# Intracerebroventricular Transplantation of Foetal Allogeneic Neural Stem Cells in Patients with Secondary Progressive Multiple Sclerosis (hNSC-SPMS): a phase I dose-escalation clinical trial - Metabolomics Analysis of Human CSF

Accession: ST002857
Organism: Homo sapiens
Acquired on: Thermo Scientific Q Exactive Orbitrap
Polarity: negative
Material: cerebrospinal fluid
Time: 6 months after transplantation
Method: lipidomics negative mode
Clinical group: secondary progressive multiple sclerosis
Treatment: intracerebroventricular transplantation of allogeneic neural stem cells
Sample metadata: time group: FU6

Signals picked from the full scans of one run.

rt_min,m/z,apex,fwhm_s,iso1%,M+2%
2.74,311.0993,1.8e6,7,-,-
2.74,226.0283,7.1e5,6,-,-
2.74,571.1115,6.3e5,9,48,71
2.74,581.1396,4.0e5,7,42,32
2.74,312.0987,4.0e5,6,-,-
2.74,158.9743,3.8e5,8,-,-
2.74,135.0471,3.4e5,15,-,-
2.74,221.0486,2.0e5,9,-,-
2.74,301.0410,1.9e5,5,-,-
2.74,159.9445,1.7e5,10,-,-
2.74,598.0805,1.4e5,24,-,-
2.74,595.1565,1.4e5,5,-,-
2.74,696.1663,1.3e5,9,-,-
2.74,677.1274,1.2e5,5,-,-
2.76,297.0471,2.0e7,17,-,-
2.76,255.2328,1.6e7,6,17,1
2.76,299.0438,2.9e6,23,-,-
2.76,299.0265,2.2e6,44,-,-
2.76,223.3760,1.0e6,7,13,10
2.76,242.0556,6.0e5,6,16,-
2.76,357.0139,5.2e5,16,24,21
2.76,431.0331,4.2e5,27,-,-
2.76,395.0686,4.1e5,8,29,30
2.76,337.2362,3.1e5,7,-,-
2.76,239.4444,2.9e5,4,-,-
2.76,720.1495,2.1e5,3,-,-
2.76,222.9363,2.0e5,4,-,-
2.76,335.5686,1.5e5,6,-,-
2.76,430.0173,1.5e5,7,-,-
2.77,223.3743,6.9e5,7,19,15
2.77,222.6789,6.8e5,4,-,-
2.77,717.3568,5.4e5,6,52,33
2.77,734.0954,3.7e5,12,-,-
2.77,238.6722,2.1e5,5,-,-
2.77,582.0497,2.1e5,13,-,-
2.79,389.2911,1.9e6,9,24,-
2.79,599.0602,1.7e6,10,48,40
2.79,463.0604,1.1e6,5,31,21
2.79,635.0368,9.8e5,3,50,68
2.79,509.0098,4.7e5,6,41,31
2.79,662.0555,3.9e5,4,65,32
2.79,639.0333,2.4e5,5,-,-
2.79,299.0508,2.3e5,15,-,-
2.79,520.1032,2.2e5,5,-,-
2.79,1063.1822,1.6e5,7,-,-
2.79,683.0926,1.4e5,4,-,-
2.79,613.0754,1.3e5,16,-,-
2.79,1061.1833,1.3e5,8,-,-
2.80,669.1202,1.4e5,5,-,-
2.80,461.3987,1.3e5,6,-,-
2.81,224.0316,1.4e6,9,-,-
2.81,281.2487,7.9e5,6,22,-
2.82,523.0616,4.4e5,15,-,-
2.83,300.0254,4.2e5,17,-,-
2.83,579.1797,1.3e5,9,-,-
2.84,301.0231,3.2e5,17,-,-
2.84,157.1223,1.3e5,21,-,-
2.84,985.2046,1.2e5,10,82,-
2.84,511.1171,1.2e5,10,-,-
2.86,242.1758,5.1e5,9,-,-
2.86,598.1014,1.3e5,3,-,-
2.86,983.2069,1.8e5,11,-,-
2.88,269.2485,2.7e5,12,-,-
2.88,436.2062,1.4e5,10,-,-
2.89,461.1162,4.6e8,10,44,27
2.89,923.2399,4.7e7,5,85,76
2.89,521.1369,2.9e7,9,42,24
2.89,389.0766,1.8e7,9,26,17
2.89,465.1096,9.9e6,9,20,4
2.89,593.1225,4.7e6,5,52,35
2.89,371.0660,4.3e6,13,24,16
2.89,507.1213,3.6e6,26,37,27
2.89,743.1397,3.2e6,6,68,57
2.89,497.0927,2.9e6,10,41,61
2.89,815.1789,1.9e6,5,65,65
2.89,543.1208,1.3e6,11,44,30
2.89,460.0777,1.2e6,4,-,-
2.89,460.0956,9.0e5,4,-,-
2.89,683.1729,7.9e5,4,52,40
2.89,525.1316,7.4e5,5,19,-
2.89,317.0369,5.8e5,10,33,20
2.89,834.1897,5.1e5,4,66,34
2.89,581.0503,4.7e5,13,-,-
2.89,833.1894,4.7e5,5,-,-
2.89,1135.2224,4.3e5,6,49,44
2.89,449.0988,4.1e5,4,-,-
2.89,1133.2237,3.9e5,11,78,-
2.89,745.3880,3.9e5,9,64,-
2.89,905.2284,3.2e5,5,61,65
2.89,135.0470,3.0e5,4,-,-
2.89,501.0869,2.9e5,11,33,-
2.89,431.0866,2.9e5,6,-,-
2.89,524.1124,2.8e5,12,-,-
2.89,359.0840,2.6e5,10,-,-
2.89,461.3886,2.2e5,5,-,-
2.89,504.1220,2.2e5,11,-,-
2.89,653.0890,2.2e5,6,-,-
2.89,460.8355,2.2e5,5,-,-
2.89,529.1033,1.7e5,7,-,-
2.89,462.3891,1.4e5,6,-,-
2.91,150.0079,1.2e6,14,7,-
2.91,645.1303,6.1e5,7,-,-
2.91,431.1236,5.5e5,7,24,-
2.91,535.1344,4.8e5,7,-,-
2.91,655.1590,4.8e5,9,52,35
2.91,519.1026,4.2e5,16,-,-
2.91,150.0117,3.7e5,8,-,-
2.91,300.0434,3.4e5,9,-,-
2.91,735.0955,2.9e5,6,-,-
2.91,393.0704,1.7e5,7,-,-
2.91,654.0894,1.7e5,8,-,-
2.91,165.2608,1.4e5,6,-,-
2.91,338.9892,1.3e5,7,-,-
2.91,755.1323,1.2e5,14,-,-
2.91,1072.2761,1.2e5,7,-,-
2.93,1074.2572,8.1e5,17,-,-
2.93,339.0023,2.4e5,11,-,-
2.94,1073.2562,7.2e5,7,-,-
2.95,135.0471,2.2e5,3,-,-
2.95,999.2585,1.5e5,3,-,-
2.96,1075.2560,6.5e5,8,67,38
2.96,659.0261,1.4e5,9,-,-
2.96,997.2586,1.3e5,5,-,-
2.96,475.1311,3.2e5,6,39,34
2.96,998.2594,1.5e5,8,-,-
2.97,747.3875,1.3e5,11,-,-
2.98,283.2643,1.4e7,4,19,2
2.98,365.2671,2.8e5,4,24,-
2.99,733.0657,2.1e5,10,-,-
3.00,655.1232,4.0e5,6,58,27
3.00,253.0751,2.0e5,5,-,-
3.00,417.3227,1.9e5,6,23,-
3.01,803.1065,2.0e5,21,-,-
3.01,581.1399,1.2e5,7,51,39
3.02,445.0848,8.0e6,13,38,22
3.02,674.1286,1.3e6,8,58,42
3.02,509.0643,5.2e5,10,36,22
3.02,695.1656,3.6e5,11,55,32
3.02,595.1552,3.0e5,7,47,37
3.02,536.1347,1.9e5,23,-,-
3.02,685.1157,1.6e5,14,-,-
3.02,519.8355,1.2e5,9,53,-
3.02,771.1165,1.2e5,5,-,-
3.04,521.0827,5.8e7,7,49,32
3.04,449.0435,4.2e6,7,36,24
3.04,611.1330,3.6e6,8,56,38
3.04,581.1041,2.7e6,8,50,32
3.04,647.1095,2.2e6,8,61,72
3.04,525.0773,2.0e6,7,28,5
3.04,491.0904,1.9e6,7,38,23
3.04,377.0037,1.2e6,8,27,17
3.04,1223.2734,1.1e6,3,115,-
3.04,419.0509,7.6e5,7,25,19
3.04,603.0862,5.1e5,8,47,38
3.04,304.9644,3.7e5,9,-,-
3.04,347.0112,3.2e5,6,18,-
3.04,437.0253,1.4e5,6,22,-
3.04,150.0080,8.5e5,8,-,-
3.04,151.0053,5.2e5,9,-,-
3.04,719.1496,4.4e5,8,61,78
3.04,743.1900,2.2e5,5,-,-
3.04,746.1690,1.8e5,8,-,-
3.04,747.1697,1.4e5,6,-,-
3.04,388.0979,1.2e5,5,-,-
3.05,729.1775,5.1e5,5,66,49
3.05,1283.2400,2.3e5,5,114,-
3.06,671.0999,5.9e6,5,61,47
3.06,707.0767,8.2e5,4,57,72
3.06,731.0667,4.0e5,11,67,-
3.06,734.0955,3.7e5,6,-,-
3.06,736.0939,1.9e5,5,41,19
3.06,490.9975,1.6e5,22,41,-
3.06,804.1072,1.4e5,20,-,-
3.06,583.0485,1.4e5,8,34,-
3.07,596.1221,2.0e5,4,-,-
3.07,821.1166,1.7e5,14,72,-
3.10,669.1199,3.4e5,9,62,-
3.12,729.1419,1.6e5,5,60,46
3.13,595.1015,2.1e6,8,52,38
3.13,505.0512,3.3e5,13,51,29
3.14,667.1419,1.2e5,7,-,-
3.16,535.0987,9.1e5,4,46,30
3.16,311.2958,1.9e5,4,25,-
3.16,820.1877,1.8e5,4,80,57
3.16,793.1690,1.7e5,4,78,87
3.16,803.1975,1.3e5,4,80,78
3.18,797.1274,1.5e5,6,66,89
3.21,803.1611,1.6e5,4,59,49
3.24,747.1379,2.8e5,10,-,-
3.24,806.1352,1.4e5,7,78,59
3.24,805.1060,1.2e5,22,-,-
3.25,893.1574,2.4e5,9,82,70
3.26,533.1559,1.4e5,4,45,27
3.29,743.1915,2.8e5,4,66,49
3.33,683.1731,2.4e5,5,62,48
3.33,593.1228,2.6e6,6,57,38
3.33,719.1499,1.2e5,6,71,80
3.33,746.1693,1.2e5,4,70,54
3.42,236.9921,1.8e5,29,-,-
3.46,533.4067,2.5e5,22,40,-
3.46,473.3854,2.0e5,22,38,7
3.78,701.5949,6.0e5,15,55,18
3.78,641.5731,1.8e5,14,50,14
3.80,677.5505,1.2e5,16,-,-
3.91,785.6710,1.3e5,18,62,-
4.32,389.3097,4.7e5,57,25,3
4.36,210.9496,1.3e5,62,-,-
4.46,477.2497,2.1e5,65,30,-
4.46,211.9463,1.6e5,64,-,-
4.47,287.9946,2.0e5,62,-,-
4.48,525.2498,1.7e5,67,-,-
4.48,411.1584,1.6e5,56,23,-
4.49,435.2028,7.1e5,68,26,-
4.52,209.9487,1.1e6,63,-,-
4.71,217.0028,2.4e6,9,7,1
4.71,359.0153,2.3e5,4,20,15
4.71,202.9870,1.9e5,16,7,-
4.71,343.0376,1.6e5,3,36,27
4.72,201.0251,2.7e6,5,10,15
4.72,187.0093,1.8e5,6,13,14
4.72,236.9922,2.6e5,4,-,-
4.73,234.9757,5.2e5,27,6,40
4.73,283.0290,1.8e5,3,16,17
4.81,521.0832,1.9e5,7,42,32
